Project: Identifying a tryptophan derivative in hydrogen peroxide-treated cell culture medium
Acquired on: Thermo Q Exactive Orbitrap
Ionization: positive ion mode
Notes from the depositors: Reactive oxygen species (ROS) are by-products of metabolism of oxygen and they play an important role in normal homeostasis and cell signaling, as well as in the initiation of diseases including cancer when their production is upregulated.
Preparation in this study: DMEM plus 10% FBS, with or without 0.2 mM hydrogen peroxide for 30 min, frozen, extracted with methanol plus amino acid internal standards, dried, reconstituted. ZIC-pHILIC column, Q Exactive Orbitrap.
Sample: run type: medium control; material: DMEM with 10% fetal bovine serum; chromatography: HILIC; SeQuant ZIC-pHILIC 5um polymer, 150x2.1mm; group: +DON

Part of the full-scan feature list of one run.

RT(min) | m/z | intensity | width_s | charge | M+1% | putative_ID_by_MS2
0.19 | 171.1488 | 1.1e6 | 23 | 1 | 5 |
0.28 | 114.0915 | 9.2e5 | 29 | 1 | 4 |
0.43 | 128.9535 | 6.2e5 | 136 | - | - |
1.24 | 144.9819 | 1.9e6 | 148 | 1 | 3 |
1.35 | 146.9801 | 8.7e5 | 145 | - | - |
1.40 | 73.0767 | 6.2e5 | 5 | - | - |
1.40 | 98.0717 | 6.0e5 | 5 | - | - |
2.39 | 234.0765 | 7.4e5 | 134 | 1 | 5 |
2.39 | 104.0709 | 7.2e5 | 141 | 1 | 3 |
2.41 | 171.1125 | 1.1e6 | 141 | 1 | 5 | C8H15N2O2+
2.45 | 212.0945 | 8.5e6 | 36 | 1 | 7 |
2.58 | 654.3309 | 2.1e6 | 14 | 1 | 34 |
2.58 | 504.3226 | 1.9e6 | 14 | 1 | 31 |
2.62 | 734.5689 | 1.4e6 | 20 | 1 | 45 |
2.65 | 371.3144 | 3.4e7 | 17 | 1 | 23 |
2.65 | 388.3409 | 2.6e7 | 15 | 1 | 22 |
2.65 | 760.5836 | 8.3e6 | 22 | 1 | 42 | PC 34:1, C42H82NO8P [M+H]+
2.65 | 782.5680 | 3.3e6 | 22 | 1 | 44 |
2.65 | 732.5526 | 3.2e6 | 22 | 1 | 41 |
2.65 | 810.5992 | 2.7e6 | 20 | 1 | 53 | PC 38:4, C46H84NO8P [M+H]+
2.65 | 786.5994 | 2.7e6 | 20 | 1 | 49 | PC 36:2, C44H84NO8P [M+H]+
2.65 | 746.6045 | 2.6e6 | 22 | 1 | 45 |
2.65 | 758.5680 | 2.3e6 | 20 | 1 | 45 | PC 34:2, C42H80NO8P [M+H]+
2.65 | 808.5835 | 2.2e6 | 20 | 1 | 53 |
2.65 | 788.6153 | 1.9e6 | 20 | 1 | 42 |
2.65 | 794.6038 | 1.7e6 | 20 | 1 | 51 |
2.65 | 391.2830 | 1.7e6 | 15 | 1 | 26 |
2.65 | 766.5736 | 1.5e6 | 22 | 1 | 45 |
2.65 | 718.5733 | 1.5e6 | 20 | 1 | 46 |
2.65 | 768.5889 | 1.4e6 | 20 | 1 | 53 |
2.65 | 744.5889 | 1.4e6 | 22 | 1 | 48 |
2.65 | 772.6203 | 1.3e6 | 22 | 1 | 50 |
2.65 | 784.5845 | 1.2e6 | 20 | 1 | 50 |
2.65 | 440.3148 | 1.1e6 | 17 | 1 | 36 |
2.65 | 706.5371 | 1.0e6 | 20 | 1 | 33 |
2.65 | 792.5882 | 8.4e5 | 20 | 1 | 47 |
2.65 | 453.4040 | 8.0e5 | 17 | 1 | 31 |
2.65 | 780.5525 | 7.2e5 | 20 | 1 | 57 |
2.65 | 806.5676 | 6.5e5 | 18 | 1 | 55 |
2.65 | 746.5694 | 6.1e5 | 23 | 1 | 46 |
2.65 | 770.6042 | 6.1e5 | 22 | 1 | 52 |
2.65 | 724.5265 | 6.0e5 | 25 | 1 | 53 |
2.65 | 794.6254 | 5.8e5 | 25 | 1 | 53 |
2.65 | 820.6408 | 5.7e5 | 22 | 1 | 54 |
2.69 | 366.3721 | 4.6e6 | 19 | 1 | 23 |
2.69 | 226.1797 | 1.9e6 | 18 | 1 | 10 | C13H24NO2+
2.69 | 364.3564 | 1.8e6 | 17 | 1 | 26 |
2.69 | 425.3727 | 1.3e6 | 17 | 1 | 26 |
2.69 | 416.3723 | 1.1e6 | 17 | 1 | 26 |
2.69 | 209.1532 | 6.3e5 | 18 | - | - |
2.69 | 449.2643 | 5.5e5 | 23 | - | - |
2.72 | 338.3408 | 3.6e7 | 22 | 1 | 23 |
2.72 | 312.3252 | 2.4e6 | 18 | 1 | 20 | C20H42NO+
2.72 | 354.3356 | 2.0e6 | 18 | 1 | 22 |
2.72 | 300.1980 | 1.8e6 | 17 | 2 | 22 |
2.72 | 352.3200 | 1.7e6 | 18 | 1 | 24 |
2.72 | 362.3406 | 1.7e6 | 18 | 1 | 26 |
2.72 | 244.1901 | 1.5e6 | 18 | 1 | 12 |
2.72 | 675.6750 | 9.8e5 | 15 | 1 | 46 |
2.72 | 452.3206 | 9.0e5 | 17 | 1 | 20 |
2.72 | 504.3360 | 6.8e5 | 18 | 1 | 39 |
2.72 | 387.2784 | 5.3e5 | 17 | 1 | 28 |
2.76 | 174.1274 | 2.8e7 | 21 | 1 | 11 |
2.76 | 326.3046 | 4.5e6 | 20 | 1 | 20 | C20H40NO2+
2.76 | 336.3252 | 2.3e6 | 20 | 1 | 20 |
2.76 | 310.3096 | 2.2e6 | 20 | 1 | 18 |
2.76 | 347.2472 | 2.0e6 | 18 | 1 | 23 |
2.76 | 308.2939 | 1.2e6 | 20 | 1 | 23 |
2.76 | 350.3044 | 1.2e6 | 18 | 1 | 22 |
2.76 | 360.3250 | 1.1e6 | 20 | 1 | 28 |
2.76 | 355.3673 | 1.1e6 | 23 | 1 | 25 |
2.76 | 405.2888 | 8.4e5 | 20 | 1 | 34 |
2.76 | 466.1743 | 8.1e5 | 20 | 1 | 26 |
2.76 | 369.3463 | 7.7e5 | 21 | 1 | 24 |
2.76 | 397.3778 | 5.8e5 | 18 | 1 | 26 |
2.79 | 284.2941 | 4.7e6 | 18 | 1 | 15 |
2.79 | 307.1895 | 5.5e5 | 16 | - | - |
2.83 | 328.3203 | 1.1e7 | 19 | 1 | 19 |
2.83 | 393.2848 | 5.8e6 | 19 | 1 | 19 |
2.83 | 282.2784 | 2.5e6 | 19 | 1 | 17 |
2.83 | 259.1898 | 2.0e6 | 15 | 1 | 12 |
2.83 | 376.2584 | 1.3e6 | 19 | 1 | 20 |
2.83 | 371.2474 | 1.3e6 | 19 | 1 | 27 |
2.83 | 279.2311 | 1.2e6 | 17 | 1 | 19 |
2.83 | 348.2887 | 1.2e6 | 19 | 1 | 20 |
2.83 | 270.2784 | 9.7e5 | 19 | 1 | 21 |
2.83 | 293.1901 | 7.7e5 | 21 | 2 | 36 |
2.83 | 408.3671 | 6.5e5 | 21 | 1 | 23 |
2.83 | 295.2260 | 5.8e5 | 17 | 1 | 20 |
2.86 | 404.2057 | 4.2e7 | 17 | 1 | 23 | C22H30NO6+
2.86 | 300.2890 | 2.3e7 | 17 | 1 | 17 |
2.86 | 432.2371 | 2.4e6 | 13 | 1 | 25 |
2.86 | 316.1358 | 1.8e6 | 19 | 1 | 18 |
2.86 | 272.2001 | 1.5e6 | 17 | 1 | 20 |
2.86 | 306.2783 | 1.4e6 | 19 | 1 | 22 |
2.86 | 307.2160 | 1.3e6 | 19 | 1 | 24 |
2.86 | 442.3364 | 9.3e5 | 15 | 1 | 20 |
2.86 | 280.2627 | 9.2e5 | 19 | 1 | 20 |
2.86 | 311.1844 | 8.3e5 | 13 | - | - |
2.86 | 703.5736 | 7.4e5 | 33 | 1 | 38 |
